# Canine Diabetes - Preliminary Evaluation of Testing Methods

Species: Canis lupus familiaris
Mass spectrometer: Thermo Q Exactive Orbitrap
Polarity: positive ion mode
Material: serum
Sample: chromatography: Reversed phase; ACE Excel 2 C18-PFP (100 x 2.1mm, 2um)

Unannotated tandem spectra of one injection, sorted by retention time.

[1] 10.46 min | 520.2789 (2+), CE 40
#	m/z	rel_int
1	75.0441	0.12
2	97.0648	0.16
3	98.0963	0.40
4	99.0440	0.17
5	99.0804	0.08
6	101.0599	0.15
7	125.0594	0.08
8	142.1229	1.00
9	143.1263	0.05
10	157.0860	0.05

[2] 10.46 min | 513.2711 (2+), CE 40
#	m/z	rel_int
1	71.0492	0.03
2	75.0443	0.09
3	84.0808	0.05
4	97.0648	0.08
5	99.0440	0.16
6	101.0600	0.11
7	110.0963	0.02
8	125.0599	0.05
9	128.1070	1.00
10	129.1103	0.03

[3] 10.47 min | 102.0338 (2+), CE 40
#	m/z	rel_int
1	56.9651	1.00
2	58.5049	0.11
3	59.0606	0.08
4	60.0447	0.49
5	61.0398	0.10
6	67.5100	0.37
7	76.5152	0.44
8	79.0178	0.25
9	85.5206	0.06
10	88.0231	0.44

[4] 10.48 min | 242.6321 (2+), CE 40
#	m/z	rel_int
1	56.9650	1.00
2	57.0702	0.30
3	67.3273	0.22
4	95.0855	0.31
5	149.0122	0.89
6	159.4004	0.26
7	167.0231	0.27
8	185.0996	0.23
9	222.1191	0.82
10	231.1252	0.44

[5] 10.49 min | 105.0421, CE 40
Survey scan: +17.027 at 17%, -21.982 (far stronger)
#	m/z	rel_int
1	58.0655	0.18
2	60.9580	1.00
3	64.0160	0.88
4	81.0145	0.31
5	90.0198	0.86
6	92.0824	0.17
7	105.0450	0.93

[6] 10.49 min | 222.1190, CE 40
#	m/z	rel_int
1	55.7376	1.00
2	73.2690	0.96
3	74.6616	0.82
4	102.7645	0.87
5	179.4937	0.95
6	190.6334	0.86

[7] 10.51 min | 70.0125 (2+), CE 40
#	m/z	rel_int
1	69.0449	1.00
2	70.0255	0.01
3	70.0289	0.05
4	70.0403	0.04
5	70.0482	0.08
6	70.0652	0.13

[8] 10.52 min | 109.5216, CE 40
#	m/z	rel_int
1	72.9370	0.06
2	74.9978	0.04
3	77.9987	0.06
4	84.0027	0.02
5	86.0062	0.04
6	87.0040	1.00
7	90.9476	0.04
8	96.0095	0.27

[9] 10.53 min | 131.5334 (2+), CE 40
#	m/z	rel_int
1	76.5151	0.17
2	85.5204	0.20
3	87.0040	0.31
4	88.0043	0.51
5	97.0096	1.00
6	98.0072	0.25
7	99.5121	0.21
8	106.0146	0.17
9	115.9638	0.19
10	133.9744	0.16

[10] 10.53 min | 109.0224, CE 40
#	m/z	rel_int
1	72.9369	0.05
2	74.9977	0.07
3	77.9986	0.04
4	84.0027	0.05
5	86.0065	0.07
6	87.0040	1.00
7	90.9477	0.03
8	95.0114	0.02
9	96.0095	0.23
10	105.0147	0.01

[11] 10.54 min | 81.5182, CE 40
#	m/z	rel_int
1	54.0342	0.58
2	56.9651	1.00
3	57.9007	0.24

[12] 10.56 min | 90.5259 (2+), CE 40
#	m/z	rel_int
1	56.9651	1.00
2	58.2572	0.19
3	76.5151	0.37
4	180.6618	0.18
5	180.6915	0.18

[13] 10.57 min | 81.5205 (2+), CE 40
#	m/z	rel_int
1	54.0341	0.98
2	56.9652	1.00
3	67.3562	0.45
4	67.5100	0.63
5	76.5153	0.91
6	86.3615	0.44
7	94.1450	0.43
8	143.5946	0.41

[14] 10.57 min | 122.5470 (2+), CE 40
#	m/z	rel_int
1	56.9651	0.92
2	58.5048	0.11
3	67.5100	0.45
4	70.0126	0.09
5	76.5151	0.37
6	79.0179	0.92
7	88.0232	1.00
8	90.5259	0.05
9	97.0285	0.08
10	99.5310	0.06

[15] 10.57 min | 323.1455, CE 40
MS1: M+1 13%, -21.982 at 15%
#	m/z	rel_int
1	84.8950	0.96
2	101.0300	1.00
3	121.9417	0.99

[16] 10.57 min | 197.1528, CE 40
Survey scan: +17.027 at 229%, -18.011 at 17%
#	m/z	rel_int
1	53.9393	0.28
2	58.9782	0.18
3	60.8879	0.17
4	72.9373	0.33
5	74.9308	1.00
6	111.8721	0.18
7	133.9745	0.21
8	144.9660	0.20

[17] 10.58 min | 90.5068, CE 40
#	m/z	rel_int
1	56.9651	1.00
2	67.5101	0.20
3	69.0577	0.19
4	70.0696	0.19
5	74.4133	0.15
6	76.5153	0.75
7	80.8142	0.17

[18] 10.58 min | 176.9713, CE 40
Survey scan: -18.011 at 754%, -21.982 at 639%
#	m/z	rel_int
1	61.4094	0.93
2	66.6933	1.00
3	94.8991	0.94
4	96.3693	0.91
5	118.9462	0.88

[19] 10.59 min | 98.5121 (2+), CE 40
#	m/z	rel_int
1	56.9651	0.67
2	57.0450	1.00
3	57.0532	0.27
4	61.7133	0.12
5	70.0657	0.15
6	72.0447	0.18
7	87.0043	0.21
8	115.2334	0.13
9	141.1810	0.12
10	192.6186	0.13

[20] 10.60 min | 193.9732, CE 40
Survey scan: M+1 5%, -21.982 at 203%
#	m/z	rel_int
1	58.0653	0.16
2	86.0300	0.13
3	91.9220	0.13
4	102.9482	0.19
5	135.0433	1.00

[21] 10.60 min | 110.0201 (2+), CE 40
#	m/z	rel_int
1	72.9373	0.05
2	86.5056	0.10
3	87.0040	1.00
4	87.5060	0.04
5	88.0042	0.06
6	96.0095	0.27
7	97.0095	0.08
8	98.5122	0.07
9	113.9638	0.30
10	131.9740	0.17

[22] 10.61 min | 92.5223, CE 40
#	m/z	rel_int
1	50.3025	0.91
2	55.3255	0.92
3	65.2551	0.98
4	72.3494	1.00

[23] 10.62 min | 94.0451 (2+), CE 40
#	m/z	rel_int
1	59.5214	0.18
2	68.5265	0.15
3	71.0291	1.00
4	71.5298	0.14
5	72.0280	0.08
6	80.0344	0.48
7	80.5351	0.07
8	82.5372	0.10
9	100.0242	0.04
10	118.0349	0.04

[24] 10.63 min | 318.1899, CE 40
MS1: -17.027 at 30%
#	m/z	rel_int
1	58.0461	0.86
2	128.9669	0.69
3	195.1615	0.76
4	199.0310	0.81
5	227.8804	1.00
6	237.2897	0.91
7	308.7398	0.79

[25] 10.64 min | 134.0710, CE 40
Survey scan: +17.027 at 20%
#	m/z	rel_int
1	71.0291	0.10
2	89.0018	0.08
3	90.0005	0.41
4	91.0008	0.07
5	98.0069	0.21
6	99.0060	1.00
7	100.0058	0.13
8	108.0115	0.10
9	119.9578	0.13
10	134.0710	0.37

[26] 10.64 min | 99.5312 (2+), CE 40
#	m/z	rel_int
1	56.9652	1.00
2	84.9591	0.55
3	89.3741	0.55
4	97.4336	0.63
5	103.8479	0.58
6	127.5241	0.57
7	141.2653	0.57
8	159.6720	0.57

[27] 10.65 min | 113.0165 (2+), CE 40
#	m/z	rel_int
1	89.0020	0.66
2	90.0006	0.25
3	91.0011	0.27
4	98.0074	1.00
5	98.5080	0.08
6	99.0061	0.42
7	107.0124	0.10
8	117.9595	0.31
9	118.9673	0.09
10	135.9697	0.22

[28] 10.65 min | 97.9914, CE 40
#	m/z	rel_int
1	56.0498	1.00
2	56.9651	0.12
3	57.0451	0.22
4	57.0532	0.06

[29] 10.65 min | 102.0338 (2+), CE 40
#	m/z	rel_int
1	56.9651	1.00
2	58.5049	0.11
3	59.0606	0.13
4	60.0448	0.60
5	61.0398	0.13
6	67.5100	0.42
7	76.5150	0.46
8	79.0179	0.27
9	85.5206	0.07
10	88.0231	0.38

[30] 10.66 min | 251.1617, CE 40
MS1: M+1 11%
#	m/z	rel_int
1	50.7398	0.61
2	55.3083	0.69
3	64.9884	0.60
4	74.5184	0.61
5	213.7633	0.72
6	251.1628	1.00
